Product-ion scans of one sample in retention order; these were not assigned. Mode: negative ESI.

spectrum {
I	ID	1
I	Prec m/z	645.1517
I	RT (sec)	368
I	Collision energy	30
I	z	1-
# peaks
(149.0534, 420)
(203.7707, 465)
(229.8699, 462)
(274.1513, 471)
(412.1896, 464)
(419.0918, 610)
(512.1692, 789)
(627.5229, 999)
}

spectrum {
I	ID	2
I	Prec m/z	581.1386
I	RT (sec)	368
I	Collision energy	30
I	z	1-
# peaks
(116.9290, 436)
(133.8472, 102)
(183.7855, 90)
(295.0560, 213)
(315.0641, 240)
(335.0687, 327)
(355.0749, 999)
(375.0852, 318)
(435.0989, 118)
(540.9899, 97)
}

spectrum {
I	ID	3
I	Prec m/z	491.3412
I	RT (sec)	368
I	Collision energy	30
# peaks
(433.2638, 999)
(434.2657, 84)
}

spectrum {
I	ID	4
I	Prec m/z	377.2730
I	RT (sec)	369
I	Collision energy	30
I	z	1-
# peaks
(50.2927, 912)
(130.2449, 876)
(134.2381, 999)
(151.3602, 870)
(242.2322, 988)
}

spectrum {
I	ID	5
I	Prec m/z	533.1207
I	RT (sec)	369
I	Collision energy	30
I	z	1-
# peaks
(73.6609, 415)
(104.5939, 440)
(177.9605, 484)
(201.0409, 999)
(248.7648, 502)
}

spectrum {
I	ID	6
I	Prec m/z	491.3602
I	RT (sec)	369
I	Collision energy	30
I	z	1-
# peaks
(433.2640, 999)
(434.2641, 128)
}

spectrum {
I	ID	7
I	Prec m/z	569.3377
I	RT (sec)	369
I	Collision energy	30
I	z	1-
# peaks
(391.1687, 47)
(391.2346, 999)
(392.2375, 126)
(523.3329, 57)
}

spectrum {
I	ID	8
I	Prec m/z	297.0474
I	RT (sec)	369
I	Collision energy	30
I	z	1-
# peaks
(74.9300, 20)
(149.0095, 149)
(159.0546, 22)
(163.0662, 26)
(237.9054, 23)
(264.9843, 169)
(270.1260, 22)
(281.0165, 357)
(282.0162, 35)
(297.0476, 999)
}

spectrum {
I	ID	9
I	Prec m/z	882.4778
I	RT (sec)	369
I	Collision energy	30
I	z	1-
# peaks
(92.9437, 56)
(245.1303, 45)
(283.2646, 54)
(331.2673, 47)
(361.2242, 73)
(590.3337, 79)
(607.3647, 291)
(655.3582, 62)
(836.4719, 999)
(837.4773, 286)
}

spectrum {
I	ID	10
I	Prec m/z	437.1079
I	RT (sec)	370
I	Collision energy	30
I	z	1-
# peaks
(152.9969, 60)
(269.0343, 999)
(270.0353, 83)
(401.1330, 70)
}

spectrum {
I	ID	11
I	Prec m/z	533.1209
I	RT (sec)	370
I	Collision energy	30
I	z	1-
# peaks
(61.9886, 515)
(94.4340, 492)
(133.7604, 510)
(171.6211, 525)
(201.0414, 999)
(280.1950, 432)
}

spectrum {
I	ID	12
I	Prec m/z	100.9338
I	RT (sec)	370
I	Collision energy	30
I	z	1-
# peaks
(73.0298, 9)
(100.9339, 999)
}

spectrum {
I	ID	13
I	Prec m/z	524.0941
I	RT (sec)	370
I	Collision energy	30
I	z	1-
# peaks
(61.9885, 999)
(390.9672, 65)
(391.2355, 731)
(392.2367, 209)
(469.2090, 86)
}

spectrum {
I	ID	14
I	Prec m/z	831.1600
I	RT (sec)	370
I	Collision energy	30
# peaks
(168.0434, 235)
(279.2334, 957)
(280.2372, 141)
(281.2489, 682)
(282.2522, 107)
(283.2644, 422)
(284.2688, 51)
(605.1019, 47)
(770.5894, 50)
(771.6394, 999)
}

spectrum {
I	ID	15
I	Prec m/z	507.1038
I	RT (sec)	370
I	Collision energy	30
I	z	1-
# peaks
(313.3417, 30)
(347.0128, 45)
(461.0990, 999)
(462.1011, 130)
}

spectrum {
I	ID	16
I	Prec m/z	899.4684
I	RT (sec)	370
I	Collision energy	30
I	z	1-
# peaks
(167.0063, 356)
(222.8184, 322)
(223.9458, 329)
(749.4861, 387)
(836.4741, 999)
}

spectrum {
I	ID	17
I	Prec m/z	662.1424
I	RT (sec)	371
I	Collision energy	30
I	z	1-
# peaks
(92.0482, 350)
(142.0084, 395)
(156.7990, 403)
(241.2179, 540)
(255.2358, 418)
(511.1678, 999)
(512.1718, 739)
}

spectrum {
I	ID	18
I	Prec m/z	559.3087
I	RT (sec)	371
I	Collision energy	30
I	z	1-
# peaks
(98.9857, 570)
(117.0890, 517)
(120.9217, 582)
(297.8604, 589)
(391.2356, 999)
(402.2715, 616)
}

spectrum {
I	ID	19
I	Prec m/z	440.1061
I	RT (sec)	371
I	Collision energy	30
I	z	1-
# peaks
(62.0888, 491)
(68.9292, 384)
(240.0585, 378)
(269.0359, 999)
(270.0391, 389)
(271.0323, 780)
}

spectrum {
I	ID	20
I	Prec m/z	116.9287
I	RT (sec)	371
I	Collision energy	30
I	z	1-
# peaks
(99.9260, 20)
(116.9288, 999)
}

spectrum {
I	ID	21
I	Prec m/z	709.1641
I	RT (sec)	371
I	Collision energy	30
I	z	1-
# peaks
(121.9675, 472)
(241.2183, 540)
(274.8855, 523)
(388.9678, 788)
(423.0846, 894)
(443.0849, 812)
(463.0977, 579)
(503.1097, 756)
(523.1182, 999)
}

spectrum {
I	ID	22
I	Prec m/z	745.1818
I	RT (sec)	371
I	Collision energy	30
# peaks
(253.2168, 556)
(255.2338, 228)
(281.2487, 999)
(282.2531, 129)
(283.2665, 146)
(459.0973, 132)
(519.1210, 166)
(539.1240, 328)
(698.3843, 168)
(699.3849, 152)
}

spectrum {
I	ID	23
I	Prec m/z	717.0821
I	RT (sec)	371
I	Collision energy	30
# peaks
(116.9287, 999)
(134.9683, 37)
(193.0340, 36)
(255.2336, 155)
(267.2326, 53)
(281.2500, 421)
(282.2520, 85)
(375.0357, 41)
(641.6448, 42)
}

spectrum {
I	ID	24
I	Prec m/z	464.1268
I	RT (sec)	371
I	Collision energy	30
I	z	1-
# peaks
(61.9885, 999)
(405.2319, 47)
}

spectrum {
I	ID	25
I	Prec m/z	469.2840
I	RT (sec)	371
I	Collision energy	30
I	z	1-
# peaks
(89.0836, 11)
(96.9603, 27)
(100.9339, 28)
(161.1065, 9)
(211.7544, 10)
(469.2845, 999)
}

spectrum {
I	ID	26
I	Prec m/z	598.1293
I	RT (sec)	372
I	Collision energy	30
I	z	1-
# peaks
(69.9321, 130)
(86.0685, 140)
(92.9579, 130)
(242.0741, 134)
(551.3067, 999)
(552.3124, 479)
}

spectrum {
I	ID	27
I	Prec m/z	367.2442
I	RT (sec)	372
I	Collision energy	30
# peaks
(132.0105, 889)
(147.9883, 821)
(267.0630, 999)
}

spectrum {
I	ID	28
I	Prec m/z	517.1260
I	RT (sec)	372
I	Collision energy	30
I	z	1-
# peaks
(130.9689, 543)
(149.0838, 552)
(156.8767, 553)
(347.0105, 955)
(349.0102, 999)
(358.8362, 542)
(471.2121, 602)
}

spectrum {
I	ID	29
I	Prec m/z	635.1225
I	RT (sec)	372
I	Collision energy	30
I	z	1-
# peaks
(160.9624, 224)
(173.0464, 393)
(503.0559, 999)
}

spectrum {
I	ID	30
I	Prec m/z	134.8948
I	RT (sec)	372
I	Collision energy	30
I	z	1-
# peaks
(134.8661, 48)
(134.8950, 999)
(134.9158, 6)
(134.9222, 7)
(134.9395, 6)
}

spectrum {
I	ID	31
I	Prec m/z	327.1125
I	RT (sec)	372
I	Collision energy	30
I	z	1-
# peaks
(65.0719, 926)
(217.0183, 888)
(279.0559, 999)
}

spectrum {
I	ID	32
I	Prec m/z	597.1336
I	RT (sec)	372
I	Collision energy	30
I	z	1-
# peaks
(109.0963, 91)
(135.8431, 103)
(253.0455, 92)
(507.1911, 105)
(551.3087, 999)
(560.6534, 107)
}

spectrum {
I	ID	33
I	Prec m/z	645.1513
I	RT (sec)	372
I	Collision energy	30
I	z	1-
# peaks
(319.0562, 265)
(339.0631, 380)
(359.0656, 390)
(379.0726, 365)
(399.0809, 999)
(419.0875, 503)
(439.0978, 228)
(459.1033, 280)
(479.1060, 542)
(627.5225, 240)
}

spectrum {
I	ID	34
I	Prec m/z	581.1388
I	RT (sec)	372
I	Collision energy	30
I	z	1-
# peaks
(80.8993, 695)
(116.9282, 984)
(125.0372, 743)
(141.0222, 654)
(208.1746, 663)
(355.0758, 871)
(364.4423, 726)
(375.0816, 999)
}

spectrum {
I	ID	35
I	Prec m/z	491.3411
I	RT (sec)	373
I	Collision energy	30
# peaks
(433.2641, 999)
(434.2662, 123)
}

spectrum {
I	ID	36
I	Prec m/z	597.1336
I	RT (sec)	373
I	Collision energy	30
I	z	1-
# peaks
(88.9650, 125)
(271.2162, 113)
(285.1398, 117)
(359.2298, 129)
(431.5285, 120)
(551.3094, 999)
(552.3097, 541)
}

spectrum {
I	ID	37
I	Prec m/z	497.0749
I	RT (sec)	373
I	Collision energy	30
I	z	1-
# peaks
(61.9887, 41)
(100.9342, 43)
(274.8817, 95)
(347.0122, 34)
(461.0156, 47)
(461.0986, 999)
(462.1005, 159)
}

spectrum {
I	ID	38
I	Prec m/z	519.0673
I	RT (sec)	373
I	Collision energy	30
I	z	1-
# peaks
(59.0462, 999)
(67.9029, 922)
(117.0977, 970)
(118.8968, 995)
(172.0228, 881)
(306.7183, 915)
}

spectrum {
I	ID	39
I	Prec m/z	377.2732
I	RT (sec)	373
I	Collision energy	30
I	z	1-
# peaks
(51.6169, 947)
(54.5040, 970)
(61.6146, 854)
(64.4742, 948)
(93.4947, 999)
(246.3775, 912)
}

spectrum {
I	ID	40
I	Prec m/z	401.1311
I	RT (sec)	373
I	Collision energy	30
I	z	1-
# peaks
(251.0241, 55)
(269.0343, 999)
(270.0357, 71)
}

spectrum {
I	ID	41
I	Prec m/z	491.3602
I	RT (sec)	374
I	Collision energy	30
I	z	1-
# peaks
(433.2640, 999)
(434.2682, 105)
}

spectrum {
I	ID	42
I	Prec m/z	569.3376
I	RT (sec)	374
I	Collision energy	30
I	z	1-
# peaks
(391.1689, 32)
(391.2349, 999)
(392.2380, 121)
(505.3185, 33)
(523.3325, 56)
}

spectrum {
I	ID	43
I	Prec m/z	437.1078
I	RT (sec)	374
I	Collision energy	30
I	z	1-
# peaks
(78.9594, 36)
(116.9291, 35)
(152.9960, 198)
(269.0343, 999)
(269.0711, 52)
(270.0371, 80)
(391.2366, 49)
(401.1339, 84)
}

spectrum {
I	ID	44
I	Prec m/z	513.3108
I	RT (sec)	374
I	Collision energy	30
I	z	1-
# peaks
(57.0354, 33)
(78.8836, 13)
(96.9599, 23)
(140.1575, 13)
(292.7923, 15)
(513.3114, 999)
}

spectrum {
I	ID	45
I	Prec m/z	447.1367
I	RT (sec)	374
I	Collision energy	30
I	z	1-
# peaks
(269.0342, 999)
(270.0349, 71)
(401.1309, 41)
}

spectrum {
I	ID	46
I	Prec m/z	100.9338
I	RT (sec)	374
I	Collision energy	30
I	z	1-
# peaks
(73.0297, 12)
(100.9339, 999)
}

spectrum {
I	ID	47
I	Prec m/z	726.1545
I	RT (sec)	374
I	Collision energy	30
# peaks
(279.2336, 543)
(281.2475, 999)
(283.3378, 138)
(311.2963, 144)
(323.6732, 136)
(347.6778, 149)
(462.2997, 173)
(546.5007, 155)
(646.4836, 451)
(680.6202, 350)
}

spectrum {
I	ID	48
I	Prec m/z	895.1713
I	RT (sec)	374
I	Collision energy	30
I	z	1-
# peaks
(469.0484, 406)
(489.0584, 564)
(509.0604, 638)
(569.0872, 517)
(575.6093, 455)
(589.0923, 779)
(609.0945, 408)
(629.0915, 478)
(649.0998, 999)
(689.1377, 488)
}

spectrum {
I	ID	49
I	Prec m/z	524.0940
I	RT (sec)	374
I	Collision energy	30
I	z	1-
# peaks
(61.9885, 971)
(66.0810, 41)
(79.0326, 41)
(272.7114, 40)
(280.8536, 41)
(391.2346, 999)
(391.2941, 72)
(392.2363, 320)
(469.2101, 52)
}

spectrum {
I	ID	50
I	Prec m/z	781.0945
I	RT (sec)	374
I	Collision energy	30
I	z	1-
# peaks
(99.9264, 50)
(116.9287, 999)
(117.9295, 48)
(241.0129, 35)
}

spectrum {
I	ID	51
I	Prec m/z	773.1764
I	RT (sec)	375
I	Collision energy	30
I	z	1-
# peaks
(116.9288, 112)
(168.0441, 99)
(281.2486, 999)
(282.2527, 137)
(283.2637, 349)
(309.2814, 113)
(467.0877, 129)
(487.0973, 125)
(507.1035, 115)
(567.1233, 166)
}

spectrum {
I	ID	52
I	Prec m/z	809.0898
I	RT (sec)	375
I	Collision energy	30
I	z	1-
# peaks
(100.9340, 836)
(144.9219, 337)
(200.0276, 240)
(255.2356, 301)
(331.2589, 304)
(463.0922, 493)
(503.1094, 294)
(583.1320, 999)
(748.2696, 285)
(765.5024, 286)
}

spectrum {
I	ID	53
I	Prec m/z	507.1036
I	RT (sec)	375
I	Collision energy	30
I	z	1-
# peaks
(329.0017, 53)
(347.0116, 57)
(461.0985, 999)
(462.0998, 149)
}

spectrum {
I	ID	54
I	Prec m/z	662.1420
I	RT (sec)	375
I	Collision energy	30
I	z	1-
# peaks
(168.1817, 302)
(241.2190, 421)
(256.2401, 381)
(276.9797, 274)
(511.1688, 999)
(512.1771, 430)
(529.1786, 410)
}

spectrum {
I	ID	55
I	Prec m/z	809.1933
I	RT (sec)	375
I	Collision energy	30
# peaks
(100.9340, 999)
(255.2332, 512)
(583.1266, 685)
(603.1519, 371)
}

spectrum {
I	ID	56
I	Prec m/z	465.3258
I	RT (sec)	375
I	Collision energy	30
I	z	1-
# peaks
(61.9884, 894)
(80.0410, 30)
(120.1121, 27)
(149.0867, 32)
(169.1671, 28)
(176.0618, 35)
(406.2327, 51)
(419.0541, 34)
(452.8978, 30)
(465.3265, 999)
}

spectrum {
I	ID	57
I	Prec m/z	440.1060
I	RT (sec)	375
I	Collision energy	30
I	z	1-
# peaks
(151.0742, 571)
(159.1252, 512)
(239.1110, 641)
(269.0365, 999)
(273.9149, 536)
}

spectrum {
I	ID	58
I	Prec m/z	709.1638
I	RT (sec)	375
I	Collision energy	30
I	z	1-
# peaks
(343.0558, 259)
(363.0628, 492)
(383.0675, 543)
(403.0742, 706)
(423.0804, 778)
(443.0889, 999)
(463.0930, 751)
(483.0980, 370)
(503.1095, 276)
(523.1141, 979)
}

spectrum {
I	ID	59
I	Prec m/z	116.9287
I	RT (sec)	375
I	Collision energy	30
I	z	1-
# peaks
(99.9261, 23)
(116.9288, 999)
}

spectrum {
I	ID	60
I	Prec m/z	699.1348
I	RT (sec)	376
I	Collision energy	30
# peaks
(130.0517, 402)
(152.9969, 657)
(194.8751, 318)
(269.0361, 430)
(279.2341, 999)
(281.2484, 773)
(283.2666, 903)
(374.2912, 568)
(652.5926, 632)
}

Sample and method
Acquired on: Thermo Orbitrap Exploris 120
Method: negative ion mode
Material: sterilized milk culture
Treatment: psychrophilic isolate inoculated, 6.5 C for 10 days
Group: psychrophile
Strain: isolate D73
Run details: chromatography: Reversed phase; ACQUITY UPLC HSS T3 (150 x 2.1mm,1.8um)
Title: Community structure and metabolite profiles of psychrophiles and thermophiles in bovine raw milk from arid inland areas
